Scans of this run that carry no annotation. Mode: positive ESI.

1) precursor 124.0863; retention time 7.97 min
116.972 = 5%, 124.087 = 100%

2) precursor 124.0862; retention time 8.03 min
105.043 = 3%, 107.062 = 3%, 124.086 = 100%

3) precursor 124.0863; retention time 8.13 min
121.974 = 11%, 124.088 = 100%

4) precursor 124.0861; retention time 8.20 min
83.063 = 10%, 107.059 = 4%, 124.087 = 100%

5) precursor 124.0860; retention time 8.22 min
83.060 = 3%, 124.087 = 100%

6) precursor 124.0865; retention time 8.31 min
84.063 = 5%, 124.086 = 100%

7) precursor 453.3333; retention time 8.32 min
158.067 = 6%, 187.005 = 8%, 187.035 = 46%
188.072 = 10%, 205.051 = 7%, 261.171 = 8%
317.180 = 5%, 340.262 = 7%, 451.229 = 6%
453.334 = 100%

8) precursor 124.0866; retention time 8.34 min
123.095 = 11%, 124.034 = 13%, 124.086 = 100%

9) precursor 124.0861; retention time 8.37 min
106.064 = 3%, 107.056 = 3%, 124.086 = 100%

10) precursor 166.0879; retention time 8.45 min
103.057 = 18%, 120.081 = 100%, 121.085 = 19%
123.092 = 4%, 124.062 = 10%, 124.090 = 32%
125.085 = 7%, 148.087 = 9%, 149.064 = 6%

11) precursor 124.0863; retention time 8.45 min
123.091 = 12%, 123.965 = 4%, 124.037 = 11%
124.087 = 100%

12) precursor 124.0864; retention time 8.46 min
107.058 = 14%, 124.084 = 100%

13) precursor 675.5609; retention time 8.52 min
147.114 = 4%, 215.179 = 4%, 247.170 = 5%
265.253 = 7%, 283.264 = 24%, 311.271 = 4%
321.259 = 5%, 339.270 = 11%, 357.279 = 100%
358.281 = 22%

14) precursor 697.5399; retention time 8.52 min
87.041 = 2%, 133.102 = 2%, 322.253 = 2%
323.257 = 11%, 324.260 = 3%, 357.270 = 2%
398.288 = 2%, 414.306 = 4%, 553.537 = 2%
697.540 = 100%

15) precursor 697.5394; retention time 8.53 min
76.040 = 4%, 121.102 = 4%, 177.123 = 4%
319.207 = 3%, 323.264 = 10%, 339.271 = 7%
359.273 = 3%, 397.273 = 3%, 414.301 = 17%
697.539 = 100%

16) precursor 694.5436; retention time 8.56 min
76.038 = 6%, 121.102 = 5%, 201.168 = 9%
323.259 = 5%, 339.269 = 13%, 357.276 = 9%
414.301 = 100%, 415.305 = 26%, 416.297 = 5%
552.528 = 5%

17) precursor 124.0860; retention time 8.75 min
82.066 = 1%, 83.060 = 4%, 84.053 = 1%
106.072 = 1%, 107.059 = 1%, 124.086 = 100%

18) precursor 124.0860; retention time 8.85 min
84.045 = 3%, 107.062 = 3%, 124.087 = 100%

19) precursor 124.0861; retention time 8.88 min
107.040 = 5%, 107.063 = 4%, 124.086 = 100%

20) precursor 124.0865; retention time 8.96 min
83.061 = 14%, 124.086 = 100%

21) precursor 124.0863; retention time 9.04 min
108.062 = 3%, 124.086 = 100%

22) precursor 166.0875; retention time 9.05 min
93.065 = 9%, 107.057 = 8%, 120.078 = 100%
125.080 = 10%, 126.101 = 9%, 131.044 = 11%

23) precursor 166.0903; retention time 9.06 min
91.058 = 11%, 103.052 = 5%, 120.082 = 100%
121.083 = 15%, 124.085 = 42%, 125.076 = 8%
166.089 = 47%

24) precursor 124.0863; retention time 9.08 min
83.058 = 5%, 124.086 = 100%

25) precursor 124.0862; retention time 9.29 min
83.061 = 6%, 84.045 = 3%, 124.086 = 100%

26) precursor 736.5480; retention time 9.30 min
135.119 = 5%, 209.136 = 4%, 307.210 = 4%
431.217 = 3%, 454.292 = 5%, 457.361 = 3%
476.274 = 9%, 733.516 = 8%, 734.553 = 5%
736.550 = 100%

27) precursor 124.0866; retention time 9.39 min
83.061 = 5%, 124.085 = 100%

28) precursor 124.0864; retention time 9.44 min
83.058 = 6%, 124.084 = 100%

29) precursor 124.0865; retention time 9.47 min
123.065 = 5%, 123.091 = 9%, 123.965 = 10%
123.998 = 3%, 124.036 = 18%, 124.085 = 100%

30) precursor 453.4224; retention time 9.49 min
107.121 = 3%, 109.075 = 3%, 116.084 = 3%
124.095 = 4%, 187.036 = 3%, 325.162 = 3%
325.259 = 5%, 338.156 = 3%, 368.327 = 3%
453.422 = 100%

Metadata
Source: Homo sapiens
Mass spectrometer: maXis
Extract: methanol-water (1:1)
Material: feces
Method: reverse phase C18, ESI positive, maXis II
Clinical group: healthy
Title: twin study
Repository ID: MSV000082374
